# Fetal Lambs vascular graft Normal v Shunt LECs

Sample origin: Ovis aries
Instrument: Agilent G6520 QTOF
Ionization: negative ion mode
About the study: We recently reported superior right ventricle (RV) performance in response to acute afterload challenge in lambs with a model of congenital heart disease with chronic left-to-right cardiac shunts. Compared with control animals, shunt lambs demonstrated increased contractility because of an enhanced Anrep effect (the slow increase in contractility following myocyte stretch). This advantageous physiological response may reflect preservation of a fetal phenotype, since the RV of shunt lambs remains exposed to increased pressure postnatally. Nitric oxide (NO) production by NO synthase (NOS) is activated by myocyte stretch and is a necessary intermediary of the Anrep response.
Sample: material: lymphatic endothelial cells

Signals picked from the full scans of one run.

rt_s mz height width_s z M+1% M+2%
1088 396.219 8.6e2 7 - - -
1089 155.949 9.5e2 9 - - -
1089 180.861 8.6e2 51 - - -
1090 473.273 8.9e2 16 - - -
1090 1015.988 7.9e2 87 - - -
1091 325.184 8.3e2 6 - - -
1092 216.923 8.7e2 45 - - -
1092 305.221 7.8e2 9 - - -
1094 378.992 1.1e3 19 - - -
1094 265.147 1.0e3 79 - - -
1094 311.167 7.6e2 31 - - -
1095 416.268 8.3e2 29 - - -
1095 406.863 7.7e2 19 - - -
1096 194.891 1.5e3 18 - - -
1096 265.040 9.3e2 16 - - -
1096 436.862 8.5e2 11 - - -
1097 256.238 9.9e2 9 - - -
1098 580.256 1.1e3 132 - - -
1098 414.813 1.1e3 11 - - -
1098 581.367 9.2e2 20 - - -
1099 424.836 1.1e3 33 - - -
1099 199.171 1.1e3 21 - - -
1100 233.042 7.8e2 55 - - -
1101 276.945 1.1e3 7 - - -
1101 222.023 8.0e2 17 - - -
1101 209.005 7.8e2 49 - - -
1104 134.874 9.8e2 113 - - -
1105 136.871 1.3e3 48 - - -
1105 352.853 1.1e3 70 - - -
1105 440.852 9.6e2 18 - - -
1105 1031.013 8.4e2 228 - - -
1107 134.975 8.9e2 6 - - -
1108 155.946 1.1e3 32 - - -
1108 310.901 9.6e2 54 - - -
1108 198.955 7.6e2 8 - - -
1110 196.880 1.2e3 24 - - -
1110 201.025 1.2e3 74 - - -
1111 156.947 1.1e3 64 - - -
1111 301.004 1.0e3 8 - - -
1111 250.020 8.5e2 30 - - -
1111 158.920 7.9e2 45 - - -
1111 354.850 7.9e2 7 - - -
1112 424.840 9.5e2 21 1 34 -
1112 168.836 9.3e2 261 - - -
1112 265.035 7.8e2 19 - - -
1112 280.234 7.6e2 7 - - -
1113 222.026 8.4e2 9 - - -
1113 227.201 8.2e2 11 - - -
1113 882.998 7.8e2 70 - - -
1114 194.935 1.4e3 27 - - -
1115 196.974 1.1e3 9 - - -
1117 807.994 1.1e3 16 - - -
1117 407.279 9.9e2 56 - - -
1118 252.905 1.4e3 37 - - -
1118 325.185 7.8e2 32 - - -
1118 420.843 7.7e2 8 - - -
1120 201.022 1.2e3 8 - - -
1120 256.895 1.2e3 8 - - -
1122 414.820 1.2e3 10 - - -
1122 434.867 8.2e2 61 - - -
1123 412.827 1.4e3 20 - - -
1123 276.945 1.1e3 15 - - -
1123 422.844 1.0e3 22 - - -
1124 311.168 9.2e2 32 - - -
1124 227.199 8.1e2 10 - - -
1124 445.241 7.9e2 7 - - -
1126 235.176 8.6e2 11 - - -
1126 1176.228 8.1e2 36 - - -
1128 191.011 8.8e2 28 - - -
1129 301.003 9.0e2 16 - - -
1129 188.939 8.1e2 8 - - -
1129 265.038 7.9e2 6 - - -
1130 194.889 1.5e3 7 - - -
1130 252.909 1.3e3 7 - - -
1130 276.949 1.2e3 7 - - -
1130 424.836 9.6e2 31 - - -
1131 116.072 1.2e3 116 - - -
1131 282.252 1.2e3 33 - - -
1132 436.053 9.0e2 12 - - -
1132 447.270 7.7e2 65 - - -
1133 227.201 1.0e3 51 - - -
1133 280.237 8.4e2 12 - - -
1134 534.808 7.9e2 44 - - -
1135 378.987 9.8e2 53 - - -
1137 193.027 1.5e3 12 - - -
1137 256.234 1.1e3 11 - - -
1137 199.169 1.0e3 39 - - -
1137 429.239 8.8e2 11 - - -
1138 440.854 8.6e2 33 - - -
1138 396.219 8.6e2 30 - - -
1139 196.882 1.2e3 26 - - -
1139 176.047 8.2e2 11 - - -
1140 250.020 8.0e2 27 - - -
1141 997.010 8.6e2 247 - - -
1142 410.844 1.0e3 7 - - -
1143 440.850 1.1e3 7 - - -
1144 256.898 1.3e3 47 - - -
1144 276.944 1.3e3 23 - - -
1144 136.872 1.1e3 22 - - -
1145 167.978 1.4e3 9 - - -
